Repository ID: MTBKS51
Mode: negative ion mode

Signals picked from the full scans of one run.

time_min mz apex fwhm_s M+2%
14.89 170.836 2.8e1 11 -
14.89 153.889 6.1e0 4 -
14.90 114.933 2.1e1 7 -
14.91 310.750 1.4e1 7 -
14.91 201.863 1.3e1 8 -
14.93 102.931 1.4e1 6 -
14.93 265.152 5.7e0 6 -
14.93 707.472 1.6e1 4 -
14.93 713.186 1.2e1 4 -
14.94 200.858 4.4e1 15 -
14.94 655.443 1.3e1 2 -
14.96 170.841 2.6e1 4 -
14.96 406.276 1.6e1 3 -
14.96 218.841 7.1e0 5 -
14.96 571.360 7.1e0 3 -
14.97 104.930 8.1e0 10 -
14.98 144.926 3.1e1 6 -
14.98 113.930 2.1e1 6 -
14.98 205.848 5.1e0 6 -
14.99 485.289 2.7e1 10 -
15.00 406.272 2.2e1 6 -
15.00 741.480 1.4e1 6 -
15.01 125.931 3.8e1 6 -
15.01 125.901 1.1e1 3 -
15.01 1002.298 9.4e0 4 -
15.02 114.939 2.2e1 5 -
15.02 118.932 1.9e1 5 -
15.02 102.936 1.7e1 4 -
15.02 118.905 1.4e1 6 -
15.03 308.755 2.2e1 6 -
15.04 216.856 3.2e1 3 -
15.04 210.829 2.2e1 10 -
15.04 170.832 1.9e1 4 -
15.04 325.187 4.4e1 6 -
15.04 184.866 1.7e1 3 -
15.04 189.860 1.4e1 6 -
15.05 200.862 4.1e1 7 -
15.05 486.294 1.2e1 5 -
15.05 120.907 7.1e0 4 -
15.06 683.482 1.9e1 3 -
15.06 123.903 1.2e1 4 -
15.07 102.932 1.9e1 5 -
15.09 234.827 2.0e1 8 -
15.10 339.205 1.4e1 3 -
15.11 457.323 9.4e0 3 -
15.12 308.761 1.6e1 6 -
15.13 699.510 1.1e1 4 -
15.14 290.783 1.8e1 4 -
15.14 176.867 1.3e1 7 -
15.15 713.193 2.2e1 5 -
15.15 276.791 1.4e1 6 -
15.15 135.896 1.1e1 8 -
15.15 713.181 2.3e1 4 -
15.15 879.394 6.1e0 6 -
15.17 216.856 4.5e1 8 -
15.17 174.873 2.7e1 4 -
15.17 102.935 2.6e1 7 -
15.17 272.802 1.8e1 9 -
15.17 170.838 1.7e1 5 -
15.17 465.326 1.4e1 5 -
15.17 118.906 1.4e1 5 -
15.17 172.870 1.0e1 6 -
15.17 390.719 7.1e0 3 -
15.18 666.060 6.1e0 3 -
15.19 210.827 2.1e1 6 -
15.19 343.720 9.1e0 4 -
15.20 217.862 1.5e1 4 -
15.20 132.871 6.7e0 7 -
15.20 406.271 3.4e1 4 -
15.20 276.799 1.7e1 5 -
15.20 290.790 1.6e1 4 -
15.20 741.438 9.1e0 3 -
15.21 216.860 4.4e1 5 -
15.22 144.925 4.1e1 13 -
15.22 485.297 3.2e1 5 -
15.22 197.862 1.8e1 10 -
15.24 174.867 3.3e1 7 -
15.24 146.927 1.2e1 5 -
15.24 458.659 6.1e0 6 -
15.25 310.756 1.9e1 9 -
15.25 234.819 1.7e1 3 -
15.25 198.859 1.3e1 7 -
15.26 293.186 3.7e1 2 -
15.26 699.499 9.1e0 4 -
15.26 213.869 8.1e0 3 -
15.26 125.929 4.5e1 8 -
15.26 681.467 1.6e1 5 -
15.27 326.189 1.3e1 4 -
15.31 406.280 3.2e1 16 -
15.31 505.201 9.1e0 4 -
15.31 418.792 6.1e0 4 -
15.32 293.181 3.9e1 4 -
15.32 189.857 1.5e1 5 -
15.33 114.937 4.5e1 48 -
15.34 201.857 2.6e1 3 -
15.34 308.750 2.4e1 6 -
15.34 591.276 2.2e1 7 -
15.34 571.353 1.3e1 3 -
15.34 123.904 9.1e0 3 -
15.34 214.865 8.1e0 4 -
